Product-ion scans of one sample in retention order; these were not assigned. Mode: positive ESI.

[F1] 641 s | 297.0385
top at m/z 225.044.
high at m/z 260.027 261.026 281.054 283.034.
mid at m/z 101.905 115.964 162.988 207.036 208.038 211.008 223.062 226.041 227.018 229.962 230.968 248.018 248.986 250.981 252.958 253.016 262.025 267.003 267.996 268.973 269.037 282.066 290.019.

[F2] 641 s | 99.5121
top at m/z 97.009.
high at m/z 88.004 98.005.
mid at m/z 78.998 89.001.
low at m/z 83.995 92.948.

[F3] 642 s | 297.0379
top at m/z 225.042.
high at m/z 207.029 226.042 260.025 281.049 283.047.
mid at m/z 91.059 111.085 149.043 164.875 181.954 215.889 220.989 222.935 227.040 229.004 233.898 235.890 238.971 247.038 247.973 253.977 257.231 261.028 266.997 289.008 295.230 297.037.

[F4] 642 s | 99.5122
top at m/z 97.009.
high at m/z 78.998 88.003.
mid at m/z 79.998 98.000.
low at m/z 76.016 83.991 88.997 92.946 93.000 96.009.

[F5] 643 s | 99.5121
top at m/z 88.004 97.010.
mid at m/z 78.999 89.002 98.005.
low at m/z 79.996.

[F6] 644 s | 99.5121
top at m/z 97.009.
high at m/z 88.004.
mid at m/z 78.998 89.003 98.006.

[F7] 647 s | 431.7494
top at m/z 184.068.
high at m/z 86.097 124.999 142.994 143.981 150.971 151.006 153.919 155.986 157.004 163.015 180.984 193.014 211.026 220.954 239.037 240.104 247.076 274.978 299.072 327.187 355.713 358.692 360.186 371.943 382.167 402.002 419.038.

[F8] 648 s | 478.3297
top at m/z 123.042 251.044 402.966 432.306 455.778.
high at m/z 86.098 97.100 163.017 181.022 197.074 239.037 239.147 258.022 266.942 268.979 274.853 279.053 299.001 322.066 364.179 370.164 417.205 417.709 421.973 434.399 439.316 446.965 448.520.

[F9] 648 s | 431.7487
top at m/z 184.073.
high at m/z 163.015.
mid at m/z 129.972 138.983 149.097 151.150 153.990 156.979 174.961 176.997 178.980 181.018 189.007 193.032 194.996 204.039 215.021 231.013 241.103 249.041 264.272 264.934 290.080 298.047 326.967 359.167 383.176 429.342.

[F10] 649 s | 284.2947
top at m/z 284.297.
mid at m/z 261.893.
low at m/z 109.100 113.094 115.966 116.105 116.972 117.979 126.965 130.122 137.133 144.140 161.093 202.865 210.924 212.881 215.888 226.922 231.864 233.875 233.901 241.054 244.885 245.885 251.909 262.892 263.891 279.905.

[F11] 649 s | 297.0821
top at m/z 281.050.
high at m/z 207.031 225.046 248.982 267.003 282.055 283.030.
mid at m/z 87.905 107.083 109.075 125.021 160.956 173.136 188.158 205.025 208.037 208.998 213.878 217.954 235.891 261.031 265.018 269.001 281.020 282.136 285.028 295.132 295.291.

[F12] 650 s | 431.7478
top at m/z 125.000 225.050 382.170.
high at m/z 86.092 109.100 111.115 121.103 162.137 169.051 176.988 184.070 186.994 189.010 191.037 211.026 215.037 221.005 241.983 263.049 266.999 282.117 322.212 331.305 355.266 363.207 370.122 385.161 429.253.

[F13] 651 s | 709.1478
top at m/z 184.073.
high at m/z 709.153.
mid at m/z 124.999 185.075 225.045 371.098 705.590 706.598.
low at m/z 98.984 127.003 186.078 224.068 226.040 267.001 285.001 286.014 287.012 324.665 344.977 355.072 357.085 373.100 524.136 705.469 706.199 706.508 707.153 707.244.

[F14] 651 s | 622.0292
top at m/z 622.027.
mid at m/z 125.002 134.035 226.974 265.946 267.945 287.935 289.945 290.947 291.942 311.938 318.987 331.950 344.956 354.952 355.069 372.164 385.750 393.967 413.990 455.992 520.330 557.342 602.057 618.634 619.106 619.399 620.107.

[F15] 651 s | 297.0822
top at m/z 207.039 233.898 250.992 258.910 281.049.
high at m/z 99.063 112.058 153.071 167.060 179.146 210.880 225.041 231.985 234.908 248.995 253.902 254.946 257.877 261.027 267.987 271.995 282.050 283.032 295.126 295.148 295.166.
mid at m/z 204.862 265.026.

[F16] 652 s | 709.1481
top at m/z 184.073 709.148.
mid at m/z 86.093 125.001 185.076 223.065 224.066 225.043 266.997 299.074 301.058 355.069 356.075 357.064 371.103 372.100 373.102 705.587 706.591.
low at m/z 87.102 186.080 207.034 209.014 250.961 259.026 287.007 361.024 707.203.

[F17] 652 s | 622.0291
top at m/z 622.027.
high at m/z 619.096.
mid at m/z 110.976 123.119 125.993 162.097 212.917 228.966 266.934 274.930 288.933 295.974 307.162 309.282 328.982 331.949 347.179 354.192 373.969 455.984 478.319 525.828 538.009 540.002 541.018 565.174 619.162 620.088.

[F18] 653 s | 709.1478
top at m/z 184.073 709.146.
mid at m/z 124.999 185.076 371.106 373.095 705.591 706.593.
low at m/z 86.096 186.079 203.188 224.057 225.042 226.045 227.040 265.019 297.087 298.078 299.064 300.062 301.056 355.073 356.071 357.064 358.068 372.098 707.178 707.602.

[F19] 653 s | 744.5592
top at m/z 184.073.
mid at m/z 125.000 185.077 741.447 742.574 744.562.
low at m/z 86.095 186.079 742.445.

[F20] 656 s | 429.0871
top at m/z 184.072 359.023 427.306.
high at m/z 125.001 128.983 158.977 179.018 185.027 191.038 201.168 219.033 223.023 225.043 227.056 240.039 243.047 253.048 310.315 311.686 317.180 327.963 344.135 369.661 386.208 390.270 407.752 410.275 419.309.

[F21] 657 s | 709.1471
top at m/z 184.073 709.151.
mid at m/z 86.094 125.000 185.082 186.077 225.040 355.070 705.551 705.588 706.611.
low at m/z 104.107 119.009 155.108 190.999 199.070 207.033 223.065 286.005 287.016 371.101 431.088 480.574 607.382 664.484 704.608 706.562 707.177.

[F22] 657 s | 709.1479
top at m/z 184.073 709.148.
mid at m/z 86.095 185.077 223.065 225.057 299.059 301.059 355.070 357.068 372.104 373.090 705.591 706.594.
low at m/z 125.000 207.033 208.032 224.061 268.005 269.000 281.052 282.053 283.045 298.074 300.070 371.109 429.089 430.087.

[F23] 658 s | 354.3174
top at m/z 184.072 331.312.
high at m/z 77.005 295.284 313.291.
mid at m/z 75.025 95.015 97.102 99.045 117.075 128.060 131.089 170.887 181.078 264.278 265.274 285.008 299.063 306.205 311.130 315.803 331.268 332.312 335.002 338.238 349.269 349.881 350.328.

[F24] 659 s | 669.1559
top at m/z 355.071 371.103.
high at m/z 223.063 225.042 267.002 285.007 299.061 356.069 357.068.
mid at m/z 207.034 209.029 224.066 226.043 265.015 268.986 281.051 282.045 283.038 297.086 298.088 300.065 359.027 372.103 373.100 374.099 429.082.
low at m/z 91.056 355.022.

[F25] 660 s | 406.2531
top at m/z 406.255.
mid at m/z 184.072 196.112 197.117.
low at m/z 118.059 119.086 154.993 181.052 181.089 189.002 191.006 195.095 196.087 218.087 225.173 240.055 253.064 262.256 263.265 266.798 288.815 299.070 311.232 328.207 339.159 344.275 384.966 390.229.

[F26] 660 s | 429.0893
top at m/z 163.013 184.075 359.030.
high at m/z 167.052 181.025 191.002 427.306.
mid at m/z 83.084 121.071 129.981 138.987 140.979 149.067 151.003 193.058 193.101 233.073 238.077 253.967 275.159 337.165 339.965 342.999 372.805 397.205 404.216 408.286 419.251.

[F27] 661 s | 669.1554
top at m/z 355.071.
high at m/z 223.064 225.042 285.010 356.070 371.102.
mid at m/z 149.044 161.096 207.034 266.997 281.053 282.050 283.029 287.007 297.082 298.077 299.060 300.063 354.970 357.071 358.073 359.036 372.104 373.100 429.089 430.090 432.082 515.254.

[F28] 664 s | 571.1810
top at m/z 571.182.
mid at m/z 154.011 184.074 203.022 223.091 237.968 257.891 324.779 405.774 411.102 412.061 478.321 527.985 529.010 533.137 568.564 569.539.
low at m/z 163.110 178.133 298.968 361.199 363.218 379.113 412.095 483.261 535.980 536.727 545.596.

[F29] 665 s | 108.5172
top at m/z 97.009 98.012.
high at m/z 78.998 84.992 106.015.
mid at m/z 87.006 88.006 97.985.

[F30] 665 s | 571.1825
top at m/z 571.181.
high at m/z 486.177 540.506.
mid at m/z 79.056 161.096 162.102 165.056 178.043 180.871 184.076 231.037 257.228 287.795 297.871 299.064 316.872 330.343 340.913 355.052 358.042 424.051 432.316 444.815 519.282 556.924 568.576 569.298 569.538.

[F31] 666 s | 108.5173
top at m/z 88.000 98.009 106.014.
high at m/z 78.998 96.009 97.005.
mid at m/z 79.921 94.011.

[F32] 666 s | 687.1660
top at m/z 223.064 355.070.
high at m/z 225.041 267.000 285.008 299.063 356.073 357.068 371.104.
mid at m/z 151.028 167.055 184.074 209.034 224.065 226.048 227.043 281.048 283.043 286.011 287.010 300.067 324.993 358.060 361.026 372.105 373.090 429.085 685.436.

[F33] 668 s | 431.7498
top at m/z 184.072.
high at m/z 143.004 152.992 416.051.
mid at m/z 111.113 123.118 132.990 163.019 164.149 167.010 169.090 181.026 197.043 204.013 213.036 216.045 227.037 229.058 230.986 251.139 260.010 260.104 284.036 344.967 346.807 414.235 415.086 429.684.

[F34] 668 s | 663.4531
top at m/z 184.072 383.141 439.200 495.266.
high at m/z 82.942 99.081 109.102 125.000 175.110 211.100 215.102 225.045 234.202 235.063 259.086 276.967 311.303 327.070 359.019 385.145 390.986 446.433 496.266 551.310 607.397 608.398 643.583 661.208.

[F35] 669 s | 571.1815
top at m/z 571.186.
high at m/z 411.090.
mid at m/z 97.062 117.961 121.053 193.982 197.012 205.086 235.172 243.052 254.998 277.071 287.842 288.889 307.892 312.318 316.020 339.090 357.079 366.890 404.740 415.036 424.790 439.234 478.322 510.681 529.234 569.161.

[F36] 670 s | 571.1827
top at m/z 571.178.
mid at m/z 81.070 83.021 133.060 167.054 168.986 169.861 181.088 212.022 237.076 258.998 263.015 267.098 271.864 271.998 284.068 285.012 289.050 362.321 365.781 374.112 411.108 412.079 419.243 426.823 435.285 491.039 568.211.

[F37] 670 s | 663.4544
top at m/z 495.261 663.459.
high at m/z 386.194 439.204 496.272 551.321 607.387.
mid at m/z 115.966 135.063 143.062 193.028 241.966 281.957 303.108 337.173 337.283 361.028 383.128 391.315 400.987 419.411 440.208 488.475 497.271 608.384 633.239 661.172 661.222.

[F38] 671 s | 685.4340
top at m/z 184.076 685.426.
high at m/z 121.015 161.093 171.011.
mid at m/z 104.107 118.995 125.001 136.068 153.005 155.084 205.860 221.128 225.050 232.805 238.854 268.005 281.053 299.054 351.171 355.064 355.085 374.086 402.962 478.947 486.104 500.707 595.808.

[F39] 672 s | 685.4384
top at m/z 685.444.
high at m/z 161.091 184.075 447.103.
mid at m/z 135.064 162.102 173.075 181.084 207.034 211.093 233.223 237.025 256.992 299.050 326.972 355.067 415.025 429.082 445.117 496.059 502.078 594.900 603.691 644.581 663.448 668.140 671.221 682.447.

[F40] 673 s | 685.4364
top at m/z 685.436.
high at m/z 184.077 353.278 355.082.
mid at m/z 86.090 121.012 135.063 137.062 159.116 161.099 170.057 171.016 193.105 207.100 215.089 217.117 219.990 280.171 285.006 295.191 343.116 356.069 387.196 391.302 478.952 488.075 544.924 641.231.

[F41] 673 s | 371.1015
top at m/z 331.302.
high at m/z 77.005 332.299.
mid at m/z 75.025 80.023 95.016 97.018 113.076 115.917 136.960 139.071 141.841 143.085 149.047 153.031 153.166 155.105 155.122 158.108 253.886 255.124 259.207 268.979 277.216 327.090 351.318 355.075 369.193.

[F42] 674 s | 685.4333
top at m/z 685.430.
high at m/z 184.073 225.042 355.076.
mid at m/z 100.042 149.095 152.020 154.020 161.094 171.015 227.048 257.946 269.808 270.985 294.162 299.055 342.015 361.180 369.268 371.105 373.119 383.137 430.088 526.571 529.439 589.710 609.114 670.993.

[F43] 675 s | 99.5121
top at m/z 88.004 97.009.
mid at m/z 98.004.
low at m/z 89.861 92.944.

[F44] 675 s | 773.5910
top at m/z 184.074.
mid at m/z 125.000 185.077 770.577 773.587.
low at m/z 769.595 771.577.

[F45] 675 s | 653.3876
top at m/z 653.385.
high at m/z 184.075.
mid at m/z 123.041 187.829 197.079 225.095 226.120 265.105 311.144 325.165 327.980 336.105 345.038 355.060 381.920 397.218 411.193 468.954 474.999 476.174 531.547 553.032 593.592 606.879 650.436 651.162 651.242 651.434.

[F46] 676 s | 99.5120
top at m/z 88.004 97.010.
high at m/z 98.005.
mid at m/z 76.931 78.998 89.002.
low at m/z 79.997 80.973 97.040.

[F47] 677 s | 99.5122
top at m/z 88.003 97.009.
high at m/z 78.999.
mid at m/z 89.004 98.003.

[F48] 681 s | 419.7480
top at m/z 86.097 184.074.
high at m/z 163.013 358.170 361.168.
mid at m/z 125.000 140.990 148.991 151.008 155.000 167.000 173.045 183.029 185.009 189.011 191.038 193.006 201.004 207.059 211.024 223.025 225.024 231.029 265.073 281.065 296.120 305.102 363.156.

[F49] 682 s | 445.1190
top at m/z 225.042 359.028.
high at m/z 167.057 184.076 324.983 360.018 429.089 430.087.
mid at m/z 86.094 102.093 147.065 207.040 209.008 209.074 223.066 228.009 325.992 341.022 342.998 345.018 354.192 361.030 390.212 390.717 422.309 427.244 431.077 445.117.

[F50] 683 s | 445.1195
top at m/z 359.027.
high at m/z 225.040 360.029 361.025 429.090.
mid at m/z 91.057 95.050 147.065 149.042 167.055 172.990 184.074 191.001 192.998 207.042 223.060 226.038 324.988 326.399 326.981 331.823 341.018 342.017 342.999 390.701 413.786 430.091 431.088.

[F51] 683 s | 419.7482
top at m/z 86.095 125.000 184.073.
high at m/z 163.013 174.990 185.010 203.025 211.030 361.165.
mid at m/z 87.101 151.006 157.017 169.006 177.013 181.045 187.004 195.063 199.000 202.997 205.028 209.009 225.042 229.038 279.090 358.167 358.247 362.171 364.171.

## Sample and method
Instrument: maXis 4G
Run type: blank
Study: Nobel twin study blood plasma
MassIVE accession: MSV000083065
